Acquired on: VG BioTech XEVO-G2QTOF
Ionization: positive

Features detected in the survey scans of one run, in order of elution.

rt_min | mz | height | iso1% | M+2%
11.16 | 431.312 | 4.4e2 | - | -
11.17 | 607.260 | 2.2e2 | - | -
11.19 | 641.260 | 7.4e2 | - | -
11.19 | 624.298 | 4.1e2 | - | -
11.19 | 207.159 | 2.3e2 | - | -
11.19 | 532.362 | 1.3e2 | - | -
11.23 | 184.136 | 3.1e2 | - | -
11.23 | 587.329 | 2.7e2 | - | -
11.23 | 198.152 | 2.0e2 | - | -
11.23 | 279.094 | 1.8e2 | - | -
11.23 | 236.137 | 1.7e2 | - | -
11.23 | 279.232 | 1.6e2 | - | -
11.23 | 438.379 | 1.3e2 | - | -
11.23 | 565.145 | 1.3e2 | - | -
11.24 | 187.120 | 1.7e2 | - | -
11.25 | 638.266 | 1.7e2 | - | -
11.25 | 639.302 | 1.7e2 | - | -
11.27 | 235.177 | 2.9e2 | - | -
11.27 | 200.163 | 1.9e2 | - | -
11.27 | 632.225 | 1.3e2 | - | -
11.28 | 202.179 | 3.7e2 | - | -
11.28 | 146.984 | 3.4e2 | - | -
11.28 | 349.174 | 1.8e2 | - | -
11.28 | 295.224 | 1.6e2 | - | -
11.28 | 170.100 | 1.4e2 | - | -
11.30 | 422.303 | 8.2e2 | - | -
11.30 | 512.395 | 6.5e2 | - | -
11.30 | 528.391 | 1.9e2 | - | -
11.30 | 182.191 | 1.8e2 | - | -
11.30 | 365.153 | 1.3e2 | - | -
11.31 | 479.240 | 7.9e2 | - | -
11.31 | 484.363 | 5.8e2 | - | -
11.31 | 384.350 | 4.0e2 | - | -
11.31 | 449.333 | 2.8e2 | - | -
11.31 | 143.130 | 2.7e2 | - | -
11.31 | 495.237 | 2.1e2 | - | -
11.31 | 521.279 | 1.5e2 | - | -
11.35 | 171.149 | 7.0e2 | 14 | -
11.35 | 146.980 | 3.7e2 | - | -
11.35 | 587.335 | 3.6e2 | 51 | -
11.35 | 622.289 | 2.8e2 | - | -
11.35 | 509.227 | 2.7e2 | - | -
11.35 | 507.305 | 2.4e2 | - | -
11.35 | 88.112 | 2.4e2 | - | -
11.35 | 399.199 | 2.4e2 | - | -
11.35 | 530.316 | 2.4e2 | - | -
11.35 | 158.118 | 2.3e2 | - | -
11.35 | 528.235 | 2.1e2 | - | -
11.35 | 254.160 | 1.9e2 | - | -
11.35 | 198.145 | 1.6e2 | - | -
11.35 | 399.176 | 1.4e2 | - | -
11.37 | 153.139 | 4.4e2 | - | -
11.37 | 184.131 | 2.8e2 | - | -
11.37 | 289.136 | 2.6e2 | - | -
11.37 | 169.082 | 2.4e2 | - | -
11.37 | 136.019 | 1.7e2 | - | -
11.37 | 100.079 | 1.6e2 | - | -
11.38 | 504.295 | 4.2e2 | - | -
11.38 | 236.145 | 2.9e2 | - | -
11.38 | 353.213 | 1.8e2 | - | -
11.38 | 236.961 | 1.6e2 | - | -
11.40 | 655.276 | 6.6e2 | - | -
11.40 | 639.276 | 3.7e2 | - | -
11.40 | 335.195 | 2.3e2 | - | -
11.40 | 233.076 | 1.4e2 | - | -
11.41 | 509.234 | 1.9e2 | - | -
11.41 | 182.187 | 1.7e2 | - | -
11.41 | 170.091 | 1.6e2 | - | -
11.43 | 631.120 | 2.0e2 | - | -
11.44 | 527.235 | 4.4e2 | - | -
11.44 | 153.142 | 2.6e2 | - | -
11.44 | 202.182 | 2.4e2 | - | -
11.44 | 111.023 | 1.8e2 | - | -
11.44 | 277.108 | 1.3e2 | - | -
11.44 | 235.132 | 1.3e2 | - | -
11.45 | 365.174 | 1.6e2 | - | -
11.48 | 124.088 | 3.5e2 | - | -
11.48 | 985.648 | 3.2e2 | 22 | -
11.48 | 158.116 | 1.5e2 | - | -
11.50 | 149.023 | 6.3e2 | - | -
11.50 | 282.296 | 4.9e2 | - | -
11.50 | 534.315 | 2.9e2 | - | -
11.50 | 351.197 | 2.2e2 | - | -
11.50 | 367.189 | 2.1e2 | - | -
11.50 | 284.293 | 1.8e2 | - | -
11.50 | 532.327 | 1.4e2 | - | -
11.50 | 1029.650 | 1.3e2 | - | -
11.52 | 512.312 | 4.6e2 | - | -
11.52 | 941.602 | 3.7e2 | 80 | -
11.52 | 512.295 | 2.8e2 | 78 | -
11.52 | 349.185 | 2.2e2 | - | -
11.52 | 409.268 | 2.2e2 | - | -
11.52 | 942.655 | 2.0e2 | - | -
11.52 | 233.080 | 1.9e2 | - | -
11.52 | 102.074 | 1.5e2 | - | -
11.53 | 853.566 | 7.6e2 | - | -
11.53 | 541.221 | 4.5e2 | - | -
11.53 | 507.214 | 3.8e2 | - | -
11.53 | 200.131 | 3.7e2 | - | -
11.53 | 431.243 | 2.5e2 | - | -
11.53 | 225.166 | 2.4e2 | - | -
11.53 | 468.286 | 2.0e2 | - | -
11.53 | 240.161 | 1.8e2 | - | -
11.53 | 491.296 | 1.6e2 | - | -
11.53 | 535.309 | 1.3e2 | - | -
11.54 | 897.589 | 7.5e2 | 38 | -
11.54 | 941.624 | 4.4e2 | - | -
11.54 | 766.513 | 4.0e2 | - | -
11.54 | 354.412 | 3.3e2 | - | -
11.54 | 236.146 | 2.6e2 | - | -
11.54 | 700.567 | 1.8e2 | - | -
11.54 | 207.158 | 1.7e2 | - | -
11.54 | 810.566 | 1.6e2 | - | -
11.54 | 531.365 | 1.5e2 | - | -
11.54 | 788.598 | 1.3e2 | - | -
11.56 | 853.546 | 4.7e2 | - | -
11.56 | 722.503 | 2.4e2 | - | -
11.56 | 788.620 | 2.4e2 | - | -
11.56 | 347.177 | 1.7e2 | - | -
11.56 | 832.649 | 1.5e2 | - | -
11.57 | 809.544 | 6.6e2 | 56 | 30
11.57 | 171.147 | 3.4e2 | - | -
11.57 | 744.591 | 1.9e2 | - | -
11.57 | 222.848 | 1.7e2 | - | -
11.58 | 721.486 | 8.8e2 | 39 | 26
11.58 | 810.530 | 4.2e2 | 47 | -
11.58 | 338.340 | 3.1e2 | - | -
11.58 | 502.354 | 3.0e2 | - | -
11.58 | 112.088 | 1.7e2 | - | -
11.58 | 899.577 | 1.6e2 | - | -
11.58 | 207.162 | 1.3e2 | - | -
11.59 | 589.409 | 9.0e2 | - | -
11.59 | 545.384 | 8.7e2 | 26 | 17
11.59 | 146.980 | 3.0e2 | - | -
11.59 | 634.454 | 2.1e2 | - | -
11.59 | 701.566 | 1.4e2 | - | -
11.62 | 480.425 | 2.9e2 | - | -
11.62 | 367.181 | 2.4e2 | - | -
11.62 | 656.532 | 2.2e2 | - | -
11.62 | 524.442 | 1.9e2 | - | -
11.63 | 501.354 | 6.3e2 | - | -
11.63 | 351.192 | 3.0e2 | - | -
11.63 | 354.406 | 2.2e2 | - | -
11.63 | 612.496 | 2.0e2 | - | -
11.63 | 381.159 | 1.4e2 | - | -
11.64 | 112.017 | 1.4e2 | - | -
11.64 | 459.321 | 1.3e2 | - | -
11.65 | 351.187 | 4.4e2 | - | -
11.65 | 527.240 | 3.2e2 | - | -
11.65 | 854.567 | 2.4e2 | 73 | -
11.65 | 289.133 | 2.4e2 | - | -
11.65 | 363.153 | 2.0e2 | - | -
11.66 | 507.223 | 3.1e2 | - | -
11.66 | 809.535 | 2.6e2 | - | -
11.66 | 656.518 | 2.0e2 | - | -
11.66 | 254.149 | 1.4e2 | - | -
11.67 | 111.020 | 2.3e2 | - | -
11.67 | 191.959 | 1.8e2 | - | -
11.67 | 767.522 | 1.6e2 | - | -
11.68 | 135.080 | 4.4e2 | - | -
11.68 | 88.112 | 2.3e2 | - | -
11.68 | 236.965 | 1.9e2 | - | -
11.68 | 458.332 | 1.8e2 | - | -
11.68 | 367.195 | 1.7e2 | - | -
11.68 | 275.123 | 1.6e2 | - | -
11.69 | 202.177 | 1.9e2 | - | -
11.69 | 136.023 | 1.5e2 | - | -
11.69 | 391.283 | 1.5e2 | - | -
11.70 | 335.194 | 4.4e2 | - | -
11.70 | 254.154 | 3.4e2 | - | -
11.70 | 124.090 | 2.8e2 | - | -
11.70 | 231.095 | 2.1e2 | - | -
11.70 | 541.232 | 2.1e2 | - | -
11.70 | 633.450 | 1.6e2 | - | -
11.70 | 413.179 | 1.5e2 | - | -
11.70 | 541.211 | 1.5e2 | - | -
11.70 | 182.190 | 1.4e2 | - | -
11.70 | 129.066 | 1.4e2 | - | -
11.71 | 526.220 | 6.8e2 | 40 | -
11.71 | 171.149 | 4.6e2 | - | -
11.71 | 143.124 | 3.6e2 | - | -
11.71 | 367.187 | 3.5e2 | - | -
11.71 | 545.377 | 2.4e2 | - | -
11.71 | 122.924 | 2.3e2 | - | -
11.71 | 721.476 | 1.7e2 | - | -
11.71 | 429.238 | 1.6e2 | - | -
11.71 | 112.087 | 1.6e2 | - | -
11.72 | 236.143 | 3.0e2 | - | -
11.72 | 235.175 | 1.9e2 | - | -
11.72 | 139.913 | 1.8e2 | - | -
11.72 | 100.075 | 1.7e2 | - | -
11.75 | 353.207 | 2.6e2 | - | -
11.75 | 385.204 | 1.6e2 | - | -
11.75 | 565.160 | 1.4e2 | - | -
11.76 | 457.270 | 5.2e2 | - | -
11.76 | 231.101 | 2.7e2 | - | -
11.76 | 381.168 | 2.2e2 | - | -
11.76 | 508.216 | 1.8e2 | - | -
11.76 | 458.279 | 1.8e2 | - | -
11.76 | 457.291 | 1.8e2 | - | -
11.76 | 240.160 | 1.3e2 | - | -
11.77 | 153.139 | 4.9e2 | - | -
11.77 | 289.139 | 4.8e2 | - | -
11.77 | 507.214 | 3.3e2 | - | -
11.77 | 206.885 | 1.3e2 | - | -
11.78 | 365.170 | 3.4e2 | - | -
11.79 | 143.127 | 2.2e2 | - | -
11.79 | 198.148 | 1.6e2 | - | -
11.80 | 354.404 | 1.8e2 | - | -
11.80 | 114.091 | 1.4e2 | - | -
11.80 | 170.100 | 1.4e2 | - | -
11.80 | 198.152 | 1.3e2 | - | -
11.81 | 637.408 | 4.1e2 | - | -
11.81 | 187.126 | 2.3e2 | - | -
11.81 | 233.085 | 2.0e2 | - | -
11.82 | 245.119 | 6.3e2 | - | -
11.82 | 353.213 | 2.3e2 | - | -
11.82 | 234.959 | 1.3e2 | - | -
11.83 | 245.115 | 7.6e2 | - | -
11.83 | 289.147 | 3.6e2 | - | -
11.83 | 275.126 | 2.4e2 | - | -
11.83 | 102.091 | 1.2e2 | - | -
11.84 | 170.095 | 2.1e2 | - | -
11.84 | 413.173 | 1.8e2 | - | -
11.84 | 231.106 | 1.4e2 | - | -
11.84 | 136.022 | 1.3e2 | - | -
11.85 | 351.195 | 3.0e2 | - | -
11.85 | 143.126 | 2.9e2 | - | -
11.85 | 365.179 | 2.6e2 | - | -
11.85 | 347.187 | 2.0e2 | - | -
11.85 | 797.163 | 1.5e2 | - | -
11.85 | 158.115 | 1.4e2 | - | -
11.86 | 152.109 | 2.0e2 | - | -
11.86 | 233.074 | 1.8e2 | - | -
11.89 | 202.181 | 2.6e2 | - | -
11.89 | 158.119 | 1.6e2 | - | -
11.89 | 189.959 | 1.5e2 | - | -
11.89 | 347.182 | 1.2e2 | - | -
11.90 | 527.317 | 1.3e2 | - | -
11.92 | 526.324 | 4.2e2 | - | -
11.92 | 527.227 | 3.2e2 | - | -
11.92 | 135.078 | 2.4e2 | - | -
11.92 | 399.171 | 1.5e2 | - | -
11.93 | 121.065 | 2.9e2 | - | -
11.93 | 235.180 | 2.2e2 | - | -
11.93 | 1013.684 | 1.9e2 | - | -
11.94 | 881.605 | 3.2e2 | - | -
11.94 | 925.619 | 2.9e2 | 84 | -
11.94 | 527.245 | 2.7e2 | - | -
11.95 | 881.592 | 4.4e2 | - | -
11.95 | 245.108 | 3.1e2 | - | -
11.95 | 526.822 | 2.9e2 | - | -
11.95 | 969.652 | 2.6e2 | - | -
11.95 | 184.131 | 1.9e2 | - | -
11.95 | 129.065 | 1.6e2 | - | -
11.95 | 235.134 | 1.5e2 | - | -
11.95 | 493.845 | 1.4e2 | - | -
11.95 | 184.986 | 1.3e2 | - | -
11.96 | 749.527 | 3.3e2 | - | -
11.96 | 705.481 | 3.2e2 | - | -
11.96 | 526.241 | 2.6e2 | - | -
11.96 | 200.127 | 2.5e2 | - | -
11.96 | 482.294 | 2.4e2 | - | -
11.96 | 142.098 | 1.8e2 | - | -
11.96 | 354.409 | 1.7e2 | - | -
11.97 | 837.580 | 4.8e2 | - | -
11.97 | 130.159 | 3.9e2 | - | -
11.97 | 349.185 | 2.8e2 | - | -
11.97 | 705.506 | 2.3e2 | - | -
11.97 | 749.540 | 2.2e2 | - | -
11.97 | 570.346 | 1.5e2 | 101 | -
11.98 | 837.565 | 4.3e2 | - | -
11.98 | 236.144 | 2.9e2 | - | -
11.98 | 399.198 | 2.4e2 | - | -
11.98 | 750.523 | 2.3e2 | - | -
11.98 | 793.562 | 2.0e2 | - | -
11.98 | 233.084 | 1.9e2 | - | -
11.98 | 882.618 | 1.7e2 | - | -
11.98 | 504.798 | 1.5e2 | - | -
11.98 | 881.572 | 1.4e2 | - | -
11.98 | 441.263 | 1.4e2 | - | -
11.98 | 379.160 | 1.4e2 | - | -
11.99 | 793.544 | 4.7e2 | - | -
11.99 | 335.194 | 4.6e2 | - | -
11.99 | 347.183 | 1.4e2 | - | -
12.02 | 365.168 | 4.5e2 | - | -
12.02 | 236.962 | 3.0e2 | - | -
12.02 | 706.507 | 1.4e2 | - | -
12.02 | 251.182 | 1.3e2 | - | -
12.03 | 573.411 | 3.3e2 | - | -
12.03 | 254.157 | 2.6e2 | - | -
12.03 | 138.092 | 1.5e2 | - | -
12.03 | 337.217 | 1.4e2 | - | -
12.03 | 100.073 | 1.3e2 | - | -
12.03 | 353.192 | 1.3e2 | - | -
12.04 | 661.481 | 3.2e2 | - | -
12.04 | 351.182 | 2.9e2 | - | -
12.04 | 425.164 | 2.0e2 | - | -
12.04 | 381.170 | 1.6e2 | - | -
12.04 | 277.109 | 1.3e2 | - | -
12.04 | 112.087 | 1.3e2 | - | -
12.05 | 367.182 | 2.3e2 | - | -
12.05 | 596.512 | 1.4e2 | - | -
12.06 | 153.135 | 3.5e2 | - | -
12.06 | 289.130 | 2.2e2 | - | -
12.07 | 146.977 | 3.0e2 | - | -
12.07 | 335.211 | 1.5e2 | - | -
12.08 | 351.188 | 2.3e2 | - | -
12.08 | 485.359 | 2.0e2 | - | -
12.08 | 184.129 | 1.6e2 | - | -
12.08 | 112.084 | 1.5e2 | - | -
12.08 | 240.155 | 1.4e2 | - | -
12.09 | 200.133 | 2.4e2 | - | -
12.09 | 925.611 | 1.7e2 | - | -
12.09 | 661.450 | 1.6e2 | - | -
12.09 | 191.958 | 1.5e2 | - | -
12.09 | 121.069 | 1.4e2 | - | -
12.10 | 139.915 | 1.6e2 | - | -
12.10 | 428.387 | 1.6e2 | - | -
12.10 | 541.222 | 1.5e2 | - | -
12.10 | 206.885 | 1.3e2 | - | -
12.11 | 225.169 | 2.3e2 | - | -
12.11 | 207.156 | 1.7e2 | - | -
12.12 | 427.378 | 8.5e2 | - | -
12.12 | 128.109 | 6.3e2 | - | -
12.12 | 526.225 | 4.6e2 | - | -
12.12 | 541.234 | 1.3e2 | - | -
12.12 | 185.114 | 1.3e2 | - | -
12.12 | 184.139 | 1.3e2 | - | -
12.13 | 428.997 | 1.4e2 | - | -
12.16 | 202.182 | 2.1e2 | - | -
12.16 | 350.181 | 1.4e2 | - | -
12.17 | 234.960 | 2.8e2 | - | -
12.17 | 88.113 | 1.9e2 | - | -
12.17 | 112.089 | 1.7e2 | - | -
12.17 | 158.120 | 1.3e2 | - | -
12.18 | 353.206 | 2.8e2 | - | -
12.18 | 100.076 | 2.0e2 | - | -
12.19 | 233.072 | 1.3e2 | - | -
12.19 | 289.148 | 3.0e2 | - | -
12.19 | 355.413 | 1.5e2 | - | -
12.19 | 182.191 | 1.4e2 | - | -
12.20 | 349.175 | 4.6e2 | - | -
12.20 | 399.196 | 1.7e2 | - | -
12.20 | 198.149 | 1.6e2 | - | -
12.20 | 139.918 | 1.4e2 | - | -
12.20 | 347.184 | 1.2e2 | - | -
12.21 | 128.106 | 6.7e2 | 16 | -
12.21 | 351.195 | 4.2e2 | - | -
12.21 | 236.146 | 2.4e2 | - | -
12.21 | 254.149 | 2.1e2 | - | -
12.21 | 235.175 | 1.4e2 | - | -
12.22 | 541.213 | 2.3e2 | - | -
12.23 | 245.117 | 7.2e2 | 18 | -
12.23 | 235.132 | 1.8e2 | - | -
12.23 | 187.130 | 1.7e2 | - | -
12.23 | 200.129 | 1.5e2 | - | -
12.25 | 234.967 | 2.7e2 | - | -
12.25 | 138.092 | 1.4e2 | - | -
12.25 | 337.208 | 1.4e2 | - | -
12.26 | 527.228 | 3.2e2 | - | -
12.26 | 526.237 | 3.1e2 | - | -
12.26 | 136.021 | 1.9e2 | - | -
12.27 | 383.181 | 1.6e2 | - | -
12.27 | 184.982 | 1.3e2 | - | -
12.30 | 233.076 | 1.3e2 | - | -
12.31 | 367.186 | 3.3e2 | - | -
12.31 | 353.211 | 2.0e2 | - | -
12.31 | 103.130 | 1.4e2 | - | -
12.31 | 128.110 | 4.5e2 | - | -
12.31 | 187.127 | 2.7e2 | - | -
12.31 | 86.077 | 1.4e2 | - | -
12.32 | 143.124 | 3.2e2 | - | -
12.32 | 351.203 | 1.6e2 | - | -
12.33 | 235.183 | 2.7e2 | - | -
12.33 | 541.222 | 2.1e2 | - | -
12.33 | 129.066 | 1.4e2 | - | -
12.34 | 234.964 | 3.6e2 | - | -
12.34 | 231.102 | 2.0e2 | - | -
12.34 | 236.142 | 1.9e2 | - | -
12.35 | 277.103 | 1.9e2 | - | -
12.36 | 202.182 | 2.4e2 | - | -
12.36 | 465.337 | 1.4e2 | - | -
12.37 | 191.963 | 2.1e2 | - | -
12.37 | 130.153 | 1.4e2 | - | -
12.37 | 152.108 | 1.3e2 | - | -
12.38 | 88.112 | 1.4e2 | - | -
12.39 | 399.181 | 1.3e2 | - | -
12.39 | 365.168 | 2.7e2 | - | -
12.39 | 170.094 | 2.6e2 | - | -
12.39 | 335.207 | 2.0e2 | - | -
12.39 | 275.121 | 1.7e2 | - | -
12.39 | 347.183 | 1.4e2 | - | -
12.40 | 507.221 | 1.9e2 | - | -
12.40 | 363.158 | 1.8e2 | - | -
12.40 | 254.147 | 1.7e2 | - | -
12.41 | 86.080 | 1.8e2 | - | -
12.41 | 112.089 | 1.4e2 | - | -
12.44 | 153.136 | 4.2e2 | - | -
12.44 | 254.159 | 2.6e2 | - | -
